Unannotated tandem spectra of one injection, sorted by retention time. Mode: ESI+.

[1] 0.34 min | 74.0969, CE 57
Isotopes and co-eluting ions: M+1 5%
50.0840 [2], 53.6278 [2], 59.4413 [2], 71.1629 [2], 74.0970 [100]

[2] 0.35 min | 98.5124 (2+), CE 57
55.9350 [25], 56.9428 [100], 57.9354 [10], 57.9434 [7], 66.4963 [4], 72.9376 [89], 87.0045 [33], 90.9482 [29], 96.0098 [5], 108.9594 [5], 113.9642 [15], 131.9746 [9], 134.7796 [4], 189.2218 [4]

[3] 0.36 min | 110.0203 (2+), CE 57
72.9376 [19], 79.6290 [6], 87.0046 [100], 96.0096 [22], 113.9641 [37], 131.9748 [18]

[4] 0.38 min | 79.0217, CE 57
59.9670 [1], 61.0113 [22], 62.0191 [6], 62.9905 [4], 63.9983 [100], 79.0218 [91]

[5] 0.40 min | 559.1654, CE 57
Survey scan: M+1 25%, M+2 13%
55.9350 [17], 72.9376 [30], 90.9481 [19], 180.8882 [57], 197.8909 [14], 198.8988 [19], 213.8858 [12], 215.9016 [16], 226.8937 [23], 457.1341 [20], 475.1447 [100], 493.1551 [14], 501.1605 [25], 559.1661 [32]

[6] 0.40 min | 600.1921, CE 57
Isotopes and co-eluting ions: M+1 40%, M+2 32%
55.9350 [12], 72.9376 [26], 90.9482 [15], 180.8882 [51], 198.8991 [14], 213.8855 [12], 215.9018 [14], 226.8933 [15], 447.1499 [12], 457.1367 [13], 475.1445 [75], 501.1603 [15], 531.1700 [12], 559.1657 [100]

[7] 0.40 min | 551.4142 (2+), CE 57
81.0704 [36], 85.1017 [29], 90.9482 [26], 95.0860 [52], 146.9740 [31], 164.9848 [83], 239.2375 [27], 267.2688 [39], 313.2741 [52], 341.3055 [100], 357.2092 [46], 413.2351 [45], 431.2460 [34], 505.2827 [32]

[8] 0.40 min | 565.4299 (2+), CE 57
81.0704 [24], 95.0860 [33], 109.1017 [18], 164.9848 [40], 267.2685 [35], 341.3052 [100], 357.2093 [30], 375.2206 [21], 399.7221 [21], 400.2214 [22], 413.2341 [43], 431.2446 [26], 487.2718 [20], 505.2823 [26]

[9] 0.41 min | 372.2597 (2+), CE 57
57.0705 [86], 67.0549 [44], 70.9585 [57], 71.0863 [63], 72.9377 [63], 81.0705 [41], 85.1016 [49], 88.9691 [26], 90.9483 [36], 95.0860 [49], 109.1016 [32], 164.9848 [100], 403.2140 [58], 431.2449 [60]

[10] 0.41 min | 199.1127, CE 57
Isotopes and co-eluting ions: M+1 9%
58.0706 [6], 82.0704 [2], 100.0809 [17], 110.0652 [100], 139.0915 [1], 167.0864 [3], 199.1129 [1]

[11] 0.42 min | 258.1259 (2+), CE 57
115.0546 [4], 152.0621 [10], 153.0699 [5], 155.0855 [4], 165.0699 [21], 166.0762 [3], 183.0806 [4], 211.0754 [94], 212.0787 [7], 261.1134 [12], 275.1291 [7], 276.1369 [19], 305.1761 [100], 306.1792 [12]

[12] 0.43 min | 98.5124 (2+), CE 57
55.9352 [26], 56.9428 [100], 63.7492 [8], 68.7534 [8], 72.9377 [83], 87.0045 [36], 90.9483 [23], 113.9640 [16], 122.4900 [8], 131.9744 [19], 150.9218 [8], 158.5900 [8], 179.4290 [8], 180.3481 [8]

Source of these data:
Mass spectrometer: Thermo Q Exactive HF hybrid Orbitrap
Sample: dose: 20 µM; medium: Brain Heart Infusion; material: bacterial growth medium; run type: medium control; factor: Telmisartan; sample source: bacterial growth media
Project: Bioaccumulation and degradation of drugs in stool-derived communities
